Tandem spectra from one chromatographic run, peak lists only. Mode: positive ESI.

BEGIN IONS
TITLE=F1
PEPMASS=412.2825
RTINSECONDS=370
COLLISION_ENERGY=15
105.069 541
119.087 503
135.080 591
199.020 576
203.145 567
219.136 503
235.128 935
235.168 488
237.146 999
239.162 543
END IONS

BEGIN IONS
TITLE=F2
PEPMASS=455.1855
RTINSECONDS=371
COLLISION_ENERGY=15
141.069 83
279.152 484
279.158 999
279.192 127
280.162 212
280.196 73
281.171 67
313.102 80
331.888 66
342.016 97
END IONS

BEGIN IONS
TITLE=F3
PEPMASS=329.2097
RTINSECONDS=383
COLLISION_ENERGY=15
105.070 742
131.088 594
145.101 466
159.083 447
169.100 600
171.117 692
185.131 670
271.201 460
313.215 435
329.208 999
END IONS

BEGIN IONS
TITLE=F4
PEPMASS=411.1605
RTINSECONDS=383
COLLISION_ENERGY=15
105.069 607
117.069 550
119.086 999
143.083 781
159.116 694
161.133 733
205.078 627
205.831 492
233.117 607
237.142 571
END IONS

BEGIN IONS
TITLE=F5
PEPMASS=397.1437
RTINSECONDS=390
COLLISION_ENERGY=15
123.002 730
126.938 999
160.042 551
179.191 615
180.144 775
183.805 644
189.064 540
230.177 816
329.341 532
394.246 569
END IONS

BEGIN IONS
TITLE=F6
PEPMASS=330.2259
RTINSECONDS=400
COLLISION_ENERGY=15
114.950 639
128.061 999
167.086 692
169.125 461
170.075 523
173.095 426
175.076 505
190.085 559
199.112 541
285.187 488
END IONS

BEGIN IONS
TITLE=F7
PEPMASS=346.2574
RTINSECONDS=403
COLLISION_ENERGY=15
109.077 87
120.081 70
123.119 92
144.100 89
149.130 65
167.142 135
170.110 73
181.105 92
267.108 102
346.258 999
END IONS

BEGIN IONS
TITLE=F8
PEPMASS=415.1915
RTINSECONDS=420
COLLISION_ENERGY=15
105.069 37
111.042 22
135.116 29
169.101 41
213.162 22
239.100 20
239.161 999
240.165 195
241.163 27
415.193 194
END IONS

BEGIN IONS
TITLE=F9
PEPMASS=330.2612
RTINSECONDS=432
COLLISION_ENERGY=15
119.098 783
128.061 472
184.071 594
203.104 604
203.109 516
232.828 459
249.832 999
290.132 567
290.866 446
292.231 472
END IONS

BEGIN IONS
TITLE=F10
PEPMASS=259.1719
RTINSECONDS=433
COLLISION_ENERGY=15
120.076 699
131.085 624
136.922 724
147.080 999
151.172 549
171.112 599
180.043 575
185.059 624
218.087 571
240.886 874
END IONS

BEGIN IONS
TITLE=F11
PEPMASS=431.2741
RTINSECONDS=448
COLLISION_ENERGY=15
105.069 91
252.031 55
255.187 65
285.054 71
361.067 86
362.970 164
391.147 47
393.123 48
413.016 58
431.275 999
END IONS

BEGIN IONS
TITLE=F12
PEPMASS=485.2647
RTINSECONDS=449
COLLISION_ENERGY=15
131.088 660
162.113 714
175.010 535
229.884 571
307.071 731
311.155 803
350.678 767
365.143 928
383.160 642
427.196 999
END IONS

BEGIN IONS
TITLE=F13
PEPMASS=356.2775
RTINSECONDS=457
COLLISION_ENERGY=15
121.087 659
121.104 999
133.103 622
170.106 584
227.992 584
257.115 641
275.195 659
296.858 698
311.210 603
339.190 603
END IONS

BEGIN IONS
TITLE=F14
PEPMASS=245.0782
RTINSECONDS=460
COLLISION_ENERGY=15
116.948 470
123.053 469
130.906 999
134.111 548
139.009 862
165.926 509
189.150 588
202.108 568
215.084 509
229.068 548
END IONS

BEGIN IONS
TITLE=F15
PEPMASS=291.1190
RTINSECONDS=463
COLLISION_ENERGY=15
136.020 574
138.101 594
142.078 999
143.084 659
151.123 510
173.136 531
192.193 744
217.049 617
245.081 680
261.116 489
END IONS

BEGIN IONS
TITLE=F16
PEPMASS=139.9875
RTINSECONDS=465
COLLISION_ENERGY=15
115.058 999
END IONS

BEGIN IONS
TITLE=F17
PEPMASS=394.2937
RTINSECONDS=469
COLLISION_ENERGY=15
106.146 398
118.960 673
124.990 550
151.089 999
155.856 387
178.039 714
198.030 428
219.110 836
320.221 510
377.163 449
END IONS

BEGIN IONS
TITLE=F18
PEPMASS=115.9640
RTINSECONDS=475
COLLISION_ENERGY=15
100.506 555
100.776 805
105.942 777
106.270 582
106.594 999
107.138 416
109.472 916
112.382 416
112.660 805
113.634 416
END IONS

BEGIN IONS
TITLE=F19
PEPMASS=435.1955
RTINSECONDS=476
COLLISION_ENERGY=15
159.876 616
219.794 533
239.106 849
247.228 616
255.086 549
259.159 848
277.027 599
378.824 999
432.025 566
435.194 782
END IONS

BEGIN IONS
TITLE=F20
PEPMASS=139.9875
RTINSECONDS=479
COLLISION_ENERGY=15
103.130 277
111.010 292
115.866 292
117.030 999
127.125 353
137.854 384
END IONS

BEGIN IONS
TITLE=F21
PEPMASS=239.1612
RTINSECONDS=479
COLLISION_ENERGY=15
110.084 250
114.955 529
130.057 323
153.089 250
156.085 793
157.102 294
175.083 999
177.074 279
185.098 349
233.132 382
END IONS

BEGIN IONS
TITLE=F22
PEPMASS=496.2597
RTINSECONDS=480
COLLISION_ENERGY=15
125.003 395
149.097 999
150.103 469
189.946 370
297.352 395
303.957 432
316.980 333
365.265 481
381.901 333
413.281 469
END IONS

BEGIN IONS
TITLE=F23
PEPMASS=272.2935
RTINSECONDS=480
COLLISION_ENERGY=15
128.065 666
144.080 444
145.062 492
164.137 527
168.925 500
190.145 583
214.121 638
228.151 527
229.089 721
230.066 999
END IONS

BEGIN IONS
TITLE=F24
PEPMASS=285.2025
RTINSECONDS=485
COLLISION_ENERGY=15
169.065 857
170.081 761
172.042 880
172.203 618
175.861 785
226.970 618
227.198 976
255.145 666
271.226 999
285.201 596
END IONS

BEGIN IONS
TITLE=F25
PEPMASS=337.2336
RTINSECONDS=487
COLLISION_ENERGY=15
105.068 462
127.036 559
167.033 634
185.115 537
194.193 430
235.831 516
241.087 451
307.890 473
325.855 462
337.235 999
END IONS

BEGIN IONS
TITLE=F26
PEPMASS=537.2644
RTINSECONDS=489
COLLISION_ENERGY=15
303.874 804
376.744 634
410.743 585
412.795 853
434.943 901
466.799 999
481.214 560
483.073 585
511.344 804
516.514 707
END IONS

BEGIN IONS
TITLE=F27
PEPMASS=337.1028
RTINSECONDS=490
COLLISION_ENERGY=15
119.033 220
126.021 175
162.802 180
179.979 235
228.274 210
240.860 185
256.817 185
300.195 275
310.713 999
337.101 265
END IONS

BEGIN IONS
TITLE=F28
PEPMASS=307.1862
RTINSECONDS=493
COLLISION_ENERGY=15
119.083 999
119.087 867
130.063 462
136.112 595
141.070 462
201.164 660
226.130 506
233.154 506
265.149 462
290.086 682
END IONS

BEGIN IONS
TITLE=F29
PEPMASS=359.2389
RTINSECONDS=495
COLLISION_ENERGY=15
227.124 11
244.018 7
247.889 8
258.923 7
270.251 10
289.255 7
318.128 7
323.972 7
330.961 10
359.238 999
END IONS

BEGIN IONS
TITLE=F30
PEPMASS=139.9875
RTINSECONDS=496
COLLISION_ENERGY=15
100.956 389
115.055 999
END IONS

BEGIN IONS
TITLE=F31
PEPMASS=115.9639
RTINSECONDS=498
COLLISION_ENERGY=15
100.281 521
106.124 999
106.201 556
113.293 521
113.664 591
END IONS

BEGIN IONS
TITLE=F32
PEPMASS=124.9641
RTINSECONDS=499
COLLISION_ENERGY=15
125.081 999
END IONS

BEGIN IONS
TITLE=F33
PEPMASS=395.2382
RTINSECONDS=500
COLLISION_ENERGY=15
116.947 540
121.104 729
182.890 918
187.003 756
225.094 648
282.176 729
286.083 972
340.287 918
346.284 945
381.298 999
END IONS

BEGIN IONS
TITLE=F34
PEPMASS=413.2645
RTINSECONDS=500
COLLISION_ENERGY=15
125.104 511
151.007 558
202.092 581
276.114 651
283.083 465
301.145 697
334.821 465
350.124 999
373.948 488
397.232 511
END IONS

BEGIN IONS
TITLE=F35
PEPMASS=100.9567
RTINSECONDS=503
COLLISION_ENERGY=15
100.257 999
END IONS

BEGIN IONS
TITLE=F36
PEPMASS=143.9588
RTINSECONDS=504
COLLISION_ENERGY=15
115.053 735
129.069 999
END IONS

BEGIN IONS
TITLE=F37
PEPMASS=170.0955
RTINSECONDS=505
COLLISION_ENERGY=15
110.035 624
130.051 666
144.079 999
155.087 999
158.096 947
160.082 708
END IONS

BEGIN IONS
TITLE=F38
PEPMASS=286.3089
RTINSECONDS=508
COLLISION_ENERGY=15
117.961 999
119.086 510
197.077 467
202.109 616
203.139 680
215.148 467
217.882 638
246.103 935
270.302 871
282.739 659
END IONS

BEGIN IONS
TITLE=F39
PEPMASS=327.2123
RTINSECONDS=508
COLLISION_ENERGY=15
136.084 423
152.062 458
154.074 364
168.057 411
174.863 494
215.023 999
217.886 400
233.039 893
243.067 423
246.027 576
END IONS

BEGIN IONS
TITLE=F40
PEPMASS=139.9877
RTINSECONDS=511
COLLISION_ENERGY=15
100.917 558
100.955 502
100.961 879
115.054 793
116.972 999
END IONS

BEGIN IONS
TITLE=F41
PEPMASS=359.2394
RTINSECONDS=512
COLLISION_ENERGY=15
115.054 88
129.912 71
196.034 44
201.161 65
204.833 44
240.264 89
260.092 83
314.196 56
359.239 999
END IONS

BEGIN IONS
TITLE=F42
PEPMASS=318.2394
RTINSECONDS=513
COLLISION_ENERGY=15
120.076 611
154.981 527
184.887 547
239.104 999
257.164 666
313.800 389
END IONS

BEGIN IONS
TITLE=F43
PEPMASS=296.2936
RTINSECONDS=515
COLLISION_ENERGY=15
116.144 229
131.086 234
135.833 224
161.943 205
175.159 243
189.889 329
201.093 258
235.022 234
275.233 243
296.294 999
END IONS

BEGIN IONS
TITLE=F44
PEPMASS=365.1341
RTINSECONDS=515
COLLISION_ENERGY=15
118.002 113
138.983 142
139.050 118
165.082 103
186.979 108
282.091 137
284.176 142
326.244 118
348.176 122
365.133 999
END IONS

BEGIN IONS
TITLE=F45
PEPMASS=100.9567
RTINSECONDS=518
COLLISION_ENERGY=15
100.244 681
100.445 999
100.962 636
END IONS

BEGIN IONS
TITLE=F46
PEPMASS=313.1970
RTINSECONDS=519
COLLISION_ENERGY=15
107.067 640
116.052 599
151.067 999
151.937 450
156.044 899
176.085 874
213.122 749
244.920 450
253.071 599
269.143 699
END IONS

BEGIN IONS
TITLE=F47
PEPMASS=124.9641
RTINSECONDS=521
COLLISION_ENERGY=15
124.088 999
END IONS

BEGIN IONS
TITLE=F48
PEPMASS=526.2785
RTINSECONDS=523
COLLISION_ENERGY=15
135.120 156
246.005 156
332.748 156
342.312 189
367.016 200
367.812 161
400.821 250
445.794 272
469.071 178
526.278 999
END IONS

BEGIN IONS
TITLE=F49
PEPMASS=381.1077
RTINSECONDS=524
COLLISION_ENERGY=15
141.995 31
155.922 97
156.171 80
173.077 43
192.022 54
193.121 48
205.105 34
212.950 999
213.010 35
376.018 37
END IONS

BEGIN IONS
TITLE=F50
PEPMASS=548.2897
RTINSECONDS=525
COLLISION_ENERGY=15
248.165 507
287.310 432
314.817 522
325.181 537
353.210 567
431.360 403
479.755 716
507.282 790
511.873 492
527.352 999
END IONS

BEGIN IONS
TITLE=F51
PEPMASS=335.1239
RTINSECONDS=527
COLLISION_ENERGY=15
104.109 60
134.095 100
154.009 76
242.026 93
265.283 64
279.061 58
311.117 58
313.814 76
327.016 71
335.122 999
END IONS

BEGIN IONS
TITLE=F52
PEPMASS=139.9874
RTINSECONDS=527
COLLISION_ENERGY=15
100.955 999
END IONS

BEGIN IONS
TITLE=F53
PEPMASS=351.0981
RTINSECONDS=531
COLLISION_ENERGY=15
121.999 381
153.103 345
163.072 345
236.055 381
249.038 454
254.105 436
325.079 445
328.910 636
344.673 372
349.388 999
END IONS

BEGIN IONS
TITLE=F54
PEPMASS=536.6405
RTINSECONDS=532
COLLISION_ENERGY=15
199.096 443
219.995 493
362.766 379
378.008 417
387.726 392
411.337 430
426.702 898
497.380 493
522.275 468
536.643 999
END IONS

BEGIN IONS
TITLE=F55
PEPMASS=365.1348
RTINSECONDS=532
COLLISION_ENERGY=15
165.068 909
233.852 636
236.844 999
302.691 681
338.024 726
351.102 726
365.134 863
END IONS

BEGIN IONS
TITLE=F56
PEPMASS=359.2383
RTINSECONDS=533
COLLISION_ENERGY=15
105.000 198
110.976 36
144.849 999
144.898 36
167.977 73
197.231 51
268.301 36
271.000 36
286.894 40
359.236 239
END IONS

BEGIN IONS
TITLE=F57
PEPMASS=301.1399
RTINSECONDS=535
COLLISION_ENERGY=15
108.986 372
115.042 457
178.103 361
195.821 351
217.759 468
227.942 414
235.086 393
279.007 744
298.156 351
301.139 999
END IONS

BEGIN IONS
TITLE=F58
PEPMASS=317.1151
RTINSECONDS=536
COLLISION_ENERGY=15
110.982 583
174.026 603
269.136 770
271.112 541
272.704 749
273.191 624
273.782 812
279.165 999
302.115 708
317.113 509
END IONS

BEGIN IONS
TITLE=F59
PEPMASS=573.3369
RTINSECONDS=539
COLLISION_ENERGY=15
167.962 149
240.142 181
242.853 149
269.112 219
315.191 288
370.263 325
435.786 181
504.114 213
507.300 144
573.333 999
END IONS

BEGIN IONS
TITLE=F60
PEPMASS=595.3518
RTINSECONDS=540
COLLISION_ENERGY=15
184.887 534
257.013 557
311.295 999
315.997 534
323.886 603
345.238 766
392.770 534
561.498 649
573.655 858
595.360 812
END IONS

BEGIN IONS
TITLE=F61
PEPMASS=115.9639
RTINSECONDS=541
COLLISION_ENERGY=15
103.055 999
END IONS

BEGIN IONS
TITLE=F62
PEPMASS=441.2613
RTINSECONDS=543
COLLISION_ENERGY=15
114.974 149
122.046 175
162.913 146
164.980 199
187.060 212
243.122 235
379.765 155
407.467 288
422.313 162
441.262 999
END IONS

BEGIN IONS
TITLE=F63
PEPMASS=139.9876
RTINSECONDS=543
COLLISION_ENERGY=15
109.269 999
END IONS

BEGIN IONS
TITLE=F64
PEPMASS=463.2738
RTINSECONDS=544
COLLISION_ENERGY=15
132.003 326
227.194 617
242.992 967
270.171 399
288.106 750
371.238 363
418.231 363
433.174 387
434.874 339
463.271 999
END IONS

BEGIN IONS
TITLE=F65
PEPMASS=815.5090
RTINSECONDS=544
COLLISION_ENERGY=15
122.924 21
171.060 26
232.808 31
283.757 26
430.912 21
579.523 26
628.432 21
729.390 40
783.454 21
815.505 999
END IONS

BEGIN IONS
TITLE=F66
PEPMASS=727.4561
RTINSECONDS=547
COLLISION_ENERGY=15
252.880 28
437.990 25
457.047 30
467.376 39
516.306 25
624.741 27
639.460 28
672.366 51
695.413 33
727.461 999
END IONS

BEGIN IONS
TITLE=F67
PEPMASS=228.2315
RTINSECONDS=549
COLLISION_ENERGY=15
117.069 666
128.062 666
151.042 939
155.057 878
164.093 575
172.131 999
173.110 603
175.074 636
180.057 575
184.082 933
END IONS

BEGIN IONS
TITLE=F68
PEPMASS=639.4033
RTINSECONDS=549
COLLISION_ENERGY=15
105.069 100
216.835 91
323.761 59
345.239 108
368.760 61
463.693 97
477.268 95
486.157 59
542.714 69
639.399 999
END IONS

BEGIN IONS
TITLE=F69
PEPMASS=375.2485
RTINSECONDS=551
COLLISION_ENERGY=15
150.130 41
249.108 36
255.185 41
268.258 34
279.005 36
294.938 45
304.046 39
364.716 34
367.952 48
375.249 999
END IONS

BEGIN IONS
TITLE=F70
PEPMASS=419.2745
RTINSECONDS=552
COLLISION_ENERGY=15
146.981 20
216.839 28
218.018 32
293.131 19
293.140 30
349.188 20
372.725 23
391.318 22
396.150 27
419.275 999
END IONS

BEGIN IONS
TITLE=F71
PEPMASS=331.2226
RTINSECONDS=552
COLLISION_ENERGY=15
119.085 465
145.073 465
154.156 999
158.846 465
170.070 602
190.064 370
197.100 383
252.915 329
283.177 356
331.223 766
END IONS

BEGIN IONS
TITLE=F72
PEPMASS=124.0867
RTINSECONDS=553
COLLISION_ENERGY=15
101.031 280
118.157 575
124.087 999
END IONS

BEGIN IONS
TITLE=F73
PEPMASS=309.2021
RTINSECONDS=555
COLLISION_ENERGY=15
116.120 509
122.101 400
184.891 669
190.003 999
217.994 420
238.047 559
238.063 450
246.198 480
261.912 549
292.758 430
END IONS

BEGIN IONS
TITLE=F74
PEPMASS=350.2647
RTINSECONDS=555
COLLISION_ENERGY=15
115.092 187
133.099 162
173.013 162
266.997 187
287.168 175
304.248 152
304.258 820
311.125 181
315.198 350
350.266 999
END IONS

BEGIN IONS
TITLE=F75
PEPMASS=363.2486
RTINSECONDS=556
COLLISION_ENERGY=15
171.151 724
184.889 500
227.099 475
235.058 649
241.921 799
241.971 999
245.840 874
254.145 624
276.140 974
311.245 450
END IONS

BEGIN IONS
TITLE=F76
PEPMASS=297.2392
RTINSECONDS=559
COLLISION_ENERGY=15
140.145 487
148.992 737
154.853 562
172.073 524
185.151 924
244.108 599
250.801 524
257.135 537
266.190 999
297.243 747
END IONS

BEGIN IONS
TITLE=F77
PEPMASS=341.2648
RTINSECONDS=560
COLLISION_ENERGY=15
127.142 37
197.909 44
203.179 46
210.936 37
217.100 35
241.145 44
263.249 101
280.257 93
301.076 37
341.264 999
END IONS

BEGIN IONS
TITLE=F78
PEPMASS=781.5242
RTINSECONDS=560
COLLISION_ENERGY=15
112.960 675
185.889 292
192.833 243
272.870 341
354.855 278
473.292 369
558.978 285
658.735 257
707.614 515
781.531 999
END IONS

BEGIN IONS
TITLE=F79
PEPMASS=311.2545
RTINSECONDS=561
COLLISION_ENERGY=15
157.067 357
172.100 331
175.128 458
184.106 382
195.119 318
199.059 586
230.152 357
241.190 293
250.181 382
311.255 999
END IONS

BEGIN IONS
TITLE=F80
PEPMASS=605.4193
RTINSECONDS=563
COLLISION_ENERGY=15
153.006 8
200.863 9
287.780 7
354.382 9
445.722 9
450.894 7
497.285 8
548.890 7
599.103 8
605.420 999
END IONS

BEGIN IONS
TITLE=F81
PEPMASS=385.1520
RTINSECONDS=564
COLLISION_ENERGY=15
164.875 638
192.003 659
194.981 574
203.994 978
216.839 553
227.791 744
240.138 617
262.181 638
268.310 808
346.403 999
END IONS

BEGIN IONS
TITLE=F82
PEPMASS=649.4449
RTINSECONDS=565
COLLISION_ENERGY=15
119.007 248
305.842 330
319.768 322
371.219 548
416.211 255
431.272 262
506.304 262
532.904 248
580.436 330
649.445 999
END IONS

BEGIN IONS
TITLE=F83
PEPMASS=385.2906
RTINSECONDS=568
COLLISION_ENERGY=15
184.076 81
201.115 65
222.122 94
263.256 81
311.295 103
339.286 70
343.128 69
344.138 164
367.276 139
385.290 999
END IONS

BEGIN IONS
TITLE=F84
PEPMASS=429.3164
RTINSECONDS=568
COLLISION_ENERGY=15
184.889 150
200.861 88
289.057 54
301.141 41
311.294 421
312.295 43
316.124 39
331.263 69
347.076 64
429.316 999
END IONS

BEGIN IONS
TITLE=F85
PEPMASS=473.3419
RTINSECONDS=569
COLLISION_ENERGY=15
145.020 143
279.057 158
279.068 183
289.161 140
392.034 133
404.262 140
412.730 158
419.269 165
433.153 165
473.344 999
END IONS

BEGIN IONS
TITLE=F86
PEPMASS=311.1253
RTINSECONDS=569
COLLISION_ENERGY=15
118.077 920
135.044 967
136.049 841
161.092 999
165.023 683
184.977 683
197.082 815
223.104 710
240.101 868
271.157 789
END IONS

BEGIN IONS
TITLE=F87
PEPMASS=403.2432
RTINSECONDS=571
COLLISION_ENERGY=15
124.032 95
162.185 84
200.860 87
225.802 87
283.260 146
305.862 101
338.852 94
377.910 137
396.027 109
403.243 999
END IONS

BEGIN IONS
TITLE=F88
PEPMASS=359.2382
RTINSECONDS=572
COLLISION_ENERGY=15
170.945 46
177.067 106
211.100 63
242.131 132
245.113 49
274.012 66
274.124 89
300.186 46
301.138 80
359.236 999
END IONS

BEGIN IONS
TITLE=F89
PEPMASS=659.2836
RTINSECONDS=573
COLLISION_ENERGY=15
184.168 507
275.106 522
284.268 599
329.909 999
423.517 768
476.810 522
500.714 492
590.831 692
624.017 507
659.284 692
END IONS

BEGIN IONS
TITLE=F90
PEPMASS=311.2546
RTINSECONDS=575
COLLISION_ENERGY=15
117.878 28
186.046 30
213.116 31
246.111 32
254.157 31
255.001 33
255.122 37
271.024 35
277.960 54
311.255 999
END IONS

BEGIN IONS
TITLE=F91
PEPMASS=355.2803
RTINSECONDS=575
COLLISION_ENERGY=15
150.063 10
186.122 10
187.046 12
227.865 11
255.129 9
313.264 12
329.731 21
335.122 9
343.397 19
355.281 999
END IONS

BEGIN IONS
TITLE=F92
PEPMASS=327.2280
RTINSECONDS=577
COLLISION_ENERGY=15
109.077 999
155.057 552
173.081 604
184.884 657
192.184 736
195.106 578
212.143 867
241.105 604
315.215 684
316.296 578
END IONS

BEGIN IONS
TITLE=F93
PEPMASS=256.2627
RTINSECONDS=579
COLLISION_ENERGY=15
102.091 109
158.101 119
174.102 191
175.097 103
180.102 125
188.069 123
207.194 95
241.269 126
249.919 103
256.264 999
END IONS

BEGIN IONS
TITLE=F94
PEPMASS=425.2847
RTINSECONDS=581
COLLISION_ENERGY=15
286.836 23
309.278 27
310.274 23
315.121 57
316.124 34
357.238 22
415.322 44
417.333 23
421.478 26
425.287 999
END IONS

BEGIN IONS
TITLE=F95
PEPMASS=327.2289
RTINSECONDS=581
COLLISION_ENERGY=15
175.111 384
176.854 476
186.218 999
200.860 400
214.122 353
216.117 814
224.187 307
229.101 323
236.895 323
271.187 938
END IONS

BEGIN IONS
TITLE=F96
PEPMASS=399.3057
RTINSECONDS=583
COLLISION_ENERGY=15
198.872 54
213.053 36
228.884 44
280.157 37
283.262 228
296.296 40
299.260 39
315.131 40
331.885 37
399.306 999
END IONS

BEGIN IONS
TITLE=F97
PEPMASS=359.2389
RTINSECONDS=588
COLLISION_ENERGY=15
159.077 69
191.180 109
193.965 58
201.199 69
235.853 67
238.120 56
240.943 115
244.233 56
300.054 69
359.239 999
END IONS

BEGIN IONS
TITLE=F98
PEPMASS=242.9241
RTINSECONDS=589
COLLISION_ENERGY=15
117.052 610
124.085 971
131.060 805
134.072 638
154.065 860
160.085 999
170.095 777
184.112 971
185.078 666
229.152 916
END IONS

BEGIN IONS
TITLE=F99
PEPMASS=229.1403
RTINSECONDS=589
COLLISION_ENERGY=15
104.954 880
118.038 859
142.027 581
143.060 558
147.092 581
185.080 651
188.115 558
189.104 813
190.138 999
202.131 534
END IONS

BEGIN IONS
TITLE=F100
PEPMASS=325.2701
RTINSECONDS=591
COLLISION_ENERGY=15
121.087 99
145.980 137
186.223 99
199.920 84
214.907 112
214.966 103
219.813 160
238.967 86
288.103 89
325.273 999
END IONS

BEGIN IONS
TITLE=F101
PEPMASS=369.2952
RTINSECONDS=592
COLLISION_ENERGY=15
223.804 45
235.033 59
244.107 94
260.023 78
316.080 64
322.220 53
327.223 69
351.274 53
357.225 151
369.298 999
END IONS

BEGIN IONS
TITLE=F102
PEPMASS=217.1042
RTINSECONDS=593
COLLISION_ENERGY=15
110.071 553
136.090 999
161.058 321
174.101 428
185.083 357
201.090 250
203.137 356
211.038 339
217.103 696
END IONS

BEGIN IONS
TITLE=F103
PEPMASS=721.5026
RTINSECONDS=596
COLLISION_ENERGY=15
200.861 381
316.798 336
350.807 327
423.043 354
433.757 363
467.767 263
536.890 418
589.458 390
669.424 390
721.493 999
END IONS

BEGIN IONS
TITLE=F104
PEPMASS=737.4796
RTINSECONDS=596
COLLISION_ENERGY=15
112.896 748
216.834 484
242.920 649
294.813 527
413.170 486
496.749 500
499.389 416
543.028 999
664.323 416
737.471 785
END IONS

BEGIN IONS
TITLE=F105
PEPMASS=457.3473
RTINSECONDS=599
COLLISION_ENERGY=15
194.129 11
268.059 13
300.833 10
366.156 11
376.196 14
387.427 12
430.274 10
436.466 10
449.509 10
457.347 999
END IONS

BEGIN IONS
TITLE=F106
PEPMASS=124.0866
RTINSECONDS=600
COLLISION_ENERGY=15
103.473 174
115.866 380
124.085 999
END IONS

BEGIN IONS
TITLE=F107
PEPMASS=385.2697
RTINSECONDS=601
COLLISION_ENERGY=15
184.893 603
186.914 283
194.851 603
248.992 509
255.119 320
273.901 358
285.806 999
339.902 528
345.188 320
354.830 490
END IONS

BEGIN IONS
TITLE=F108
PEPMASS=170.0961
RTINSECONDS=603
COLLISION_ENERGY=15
122.073 520
128.056 647
128.061 999
138.125 537
141.828 437
147.882 504
152.060 840
155.929 554
156.911 487
170.099 942
END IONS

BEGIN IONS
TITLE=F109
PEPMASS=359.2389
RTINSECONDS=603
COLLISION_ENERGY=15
118.077 40
162.208 81
223.753 57
227.830 55
279.980 50
297.798 71
315.137 45
315.208 78
332.814 54
359.240 999
END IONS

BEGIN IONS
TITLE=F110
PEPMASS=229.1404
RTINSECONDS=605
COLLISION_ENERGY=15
100.954 493
144.970 703
149.082 493
173.105 399
173.110 563
174.127 395
185.094 542
187.101 395
217.161 382
229.138 999
END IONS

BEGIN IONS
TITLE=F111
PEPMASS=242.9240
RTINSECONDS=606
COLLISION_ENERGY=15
133.042 761
133.075 690
134.097 999
137.114 856
153.071 642
173.081 999
174.096 951
187.122 761
199.053 856
241.094 690
END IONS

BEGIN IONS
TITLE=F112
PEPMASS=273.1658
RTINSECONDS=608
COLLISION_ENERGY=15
107.061 185
126.904 238
135.105 244
148.102 172
171.067 191
174.128 231
179.945 231
234.975 218
260.106 178
273.164 999
END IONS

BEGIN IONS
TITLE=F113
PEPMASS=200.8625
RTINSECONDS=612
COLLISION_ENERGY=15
131.060 333
136.090 298
143.061 526
145.076 999
159.186 386
160.090 456
182.118 293
185.121 315
186.103 298
189.107 333
END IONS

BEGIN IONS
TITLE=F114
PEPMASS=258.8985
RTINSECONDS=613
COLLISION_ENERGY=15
129.072 820
162.090 487
162.125 765
172.087 538
174.094 999
184.113 615
191.002 487
201.139 487
245.091 615
245.121 564
END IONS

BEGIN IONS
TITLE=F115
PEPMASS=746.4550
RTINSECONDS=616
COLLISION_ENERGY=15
193.176 60
200.105 74
226.981 84
270.978 82
376.392 62
425.452 65
463.271 62
699.049 62
716.455 242
746.455 999
END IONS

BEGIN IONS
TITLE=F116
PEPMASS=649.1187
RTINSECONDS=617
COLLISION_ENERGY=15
106.950 740
216.839 999
288.718 637
308.921 672
329.987 637
356.130 947
512.809 861
573.100 637
597.621 723
649.126 805
END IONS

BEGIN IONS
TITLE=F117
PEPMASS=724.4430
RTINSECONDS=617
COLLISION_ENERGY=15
122.925 76
312.027 81
352.871 111
585.013 97
631.578 128
656.074 204
681.417 95
694.448 175
710.885 95
724.446 999
END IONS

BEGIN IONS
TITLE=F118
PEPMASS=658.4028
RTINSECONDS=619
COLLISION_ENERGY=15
232.142 41
300.682 44
364.251 49
401.164 46
425.861 53
427.966 42
546.909 60
595.225 43
628.401 45
658.407 999
END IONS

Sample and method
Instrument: Waters SYNAPT G2-S
